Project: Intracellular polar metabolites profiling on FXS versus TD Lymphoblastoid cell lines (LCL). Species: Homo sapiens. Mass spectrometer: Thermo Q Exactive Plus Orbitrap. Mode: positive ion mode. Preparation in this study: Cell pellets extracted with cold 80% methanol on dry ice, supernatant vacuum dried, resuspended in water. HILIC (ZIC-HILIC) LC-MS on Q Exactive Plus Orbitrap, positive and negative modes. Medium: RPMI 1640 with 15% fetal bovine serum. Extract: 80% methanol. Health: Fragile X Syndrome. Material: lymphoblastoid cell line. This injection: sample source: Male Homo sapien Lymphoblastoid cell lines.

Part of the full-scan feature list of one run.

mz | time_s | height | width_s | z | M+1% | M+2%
121.076 | 695 | 3.4e4 | 12 | - | - | -
282.242 | 695 | 3.4e4 | 64 | - | - | -
224.164 | 695 | 3.3e4 | 177 | - | - | -
150.112 | 695 | 2.6e4 | 12 | - | - | -
112.112 | 695 | 2.5e4 | 48 | - | - | -
155.081 | 695 | 2.4e4 | 12 | - | - | -
383.217 | 695 | 2.3e4 | 15 | - | - | -
221.017 | 696 | 4.0e4 | 131 | - | - | -
370.253 | 696 | 3.4e4 | 16 | - | - | -
105.104 | 696 | 2.7e4 | 12 | - | - | -
302.196 | 696 | 2.6e4 | 22 | - | - | -
171.157 | 696 | 2.6e4 | 15 | - | - | -
130.174 | 696 | 2.2e4 | 16 | - | - | -
133.076 | 696 | 2.0e4 | 13 | - | - | -
147.984 | 698 | 3.0e4 | 18 | - | - | -
111.081 | 698 | 2.2e4 | 12 | - | - | -
379.915 | 699 | 4.1e4 | 50 | - | - | -
147.113 | 699 | 3.4e4 | 86 | - | - | -
133.086 | 699 | 3.2e4 | 53 | - | - | -
125.082 | 699 | 3.0e4 | 73 | - | - | -
621.692 | 699 | 3.0e4 | 12 | - | - | -
180.904 | 699 | 2.7e4 | 10 | - | - | -
236.149 | 699 | 2.5e4 | 16 | - | - | -
389.345 | 699 | 2.5e4 | 13 | - | - | -
137.984 | 699 | 2.4e4 | 26 | - | - | -
130.154 | 701 | 5.4e4 | 7 | - | - | -
246.243 | 701 | 3.1e4 | 25 | - | - | -
290.269 | 701 | 2.5e4 | 25 | - | - | -
120.081 | 701 | 2.2e4 | 16 | - | - | -
87.056 | 702 | 3.0e4 | 61 | - | - | -
158.081 | 702 | 3.0e4 | 23 | - | - | -
134.096 | 702 | 2.2e4 | 9 | - | - | -
357.249 | 704 | 6.2e4 | 23 | - | - | -
122.097 | 704 | 3.4e4 | 54 | - | - | -
181.122 | 704 | 2.9e4 | 37 | - | - | -
309.227 | 704 | 2.7e4 | 38 | - | - | -
438.378 | 704 | 2.7e4 | 20 | - | - | -
182.190 | 704 | 2.6e4 | 41 | - | - | -
225.148 | 704 | 2.2e4 | 15 | - | - | -
237.169 | 704 | 2.2e4 | 13 | - | - | -
130.154 | 705 | 6.4e4 | 16 | - | - | -
195.088 | 705 | 4.2e4 | 34 | - | - | -
240.143 | 705 | 3.2e4 | 82 | - | - | -
210.149 | 705 | 3.0e4 | 54 | - | - | -
179.128 | 705 | 2.9e4 | 19 | - | - | -
75.094 | 705 | 2.3e4 | 7 | - | - | -
643.944 | 707 | 3.6e4 | 18 | - | - | -
183.149 | 707 | 2.5e4 | 13 | - | - | -
148.112 | 707 | 2.4e4 | 10 | - | - | -
152.082 | 707 | 2.4e4 | 12 | - | - | -
545.982 | 708 | 7.9e4 | 25 | - | - | -
563.978 | 710 | 7.7e4 | 20 | - | - | -
569.055 | 710 | 3.0e4 | 16 | - | - | -
586.994 | 711 | 8.0e4 | 20 | - | - | -
212.106 | 711 | 4.4e4 | 20 | - | - | -
190.122 | 711 | 2.7e4 | 18 | - | - | -
228.123 | 711 | 2.5e4 | 28 | - | - | -
148.060 | 713 | 9.1e4 | 4 | - | - | -
405.009 | 713 | 4.1e4 | 9 | - | - | -
212.087 | 713 | 4.0e4 | 18 | - | - | -
598.068 | 713 | 4.0e4 | 9 | - | - | -
138.066 | 713 | 3.8e4 | 61 | - | - | -
567.962 | 713 | 3.7e4 | 13 | - | - | -
236.164 | 713 | 3.6e4 | 20 | - | - | -
200.201 | 713 | 3.5e4 | 10 | - | - | -
272.222 | 713 | 2.6e4 | 10 | - | - | -
144.102 | 714 | 1.5e5 | 34 | - | - | -
422.035 | 714 | 3.6e4 | 9 | - | - | -
585.960 | 714 | 2.5e4 | 13 | - | - | -
318.191 | 714 | 2.2e4 | 25 | - | - | -
243.158 | 715 | 8.8e4 | 18 | - | - | -
167.118 | 715 | 3.9e4 | 130 | - | - | -
273.167 | 717 | 4.1e4 | 13 | - | - | -
140.143 | 717 | 3.4e4 | 45 | - | - | -
243.185 | 717 | 2.8e4 | 10 | - | - | -
297.242 | 717 | 2.8e4 | 57 | - | - | -
270.148 | 717 | 2.6e4 | 28 | - | - | -
208.133 | 717 | 2.2e4 | 10 | - | - | -
261.131 | 718 | 3.1e4 | 31 | - | - | -
290.269 | 718 | 2.9e4 | 16 | - | - | -
236.149 | 718 | 2.9e4 | 9 | - | - | -
109.065 | 718 | 2.8e4 | 60 | - | - | -
122.060 | 718 | 2.7e4 | 50 | - | - | -
120.081 | 718 | 2.5e4 | 12 | - | - | -
222.149 | 718 | 2.5e4 | 22 | - | - | -
284.185 | 720 | 2.9e4 | 23 | - | - | -
123.092 | 720 | 2.9e4 | 34 | - | - | -
202.144 | 720 | 2.8e4 | 53 | - | - | -
200.143 | 720 | 2.5e4 | 18 | - | - | -
300.202 | 720 | 2.4e4 | 18 | - | - | -
215.154 | 721 | 1.1e5 | 19 | - | - | -
94.046 | 721 | 4.7e4 | 99 | - | - | -
183.186 | 721 | 3.0e4 | 9 | - | - | -
133.076 | 721 | 2.6e4 | 10 | - | - | -
143.107 | 721 | 2.5e4 | 18 | - | - | -
159.100 | 721 | 2.1e4 | 23 | - | - | -
104.111 | 723 | 5.4e4 | 15 | - | - | -
134.096 | 723 | 2.9e4 | 22 | - | - | -
160.133 | 723 | 2.8e4 | 26 | - | - | -
110.097 | 723 | 2.5e4 | 18 | - | - | -
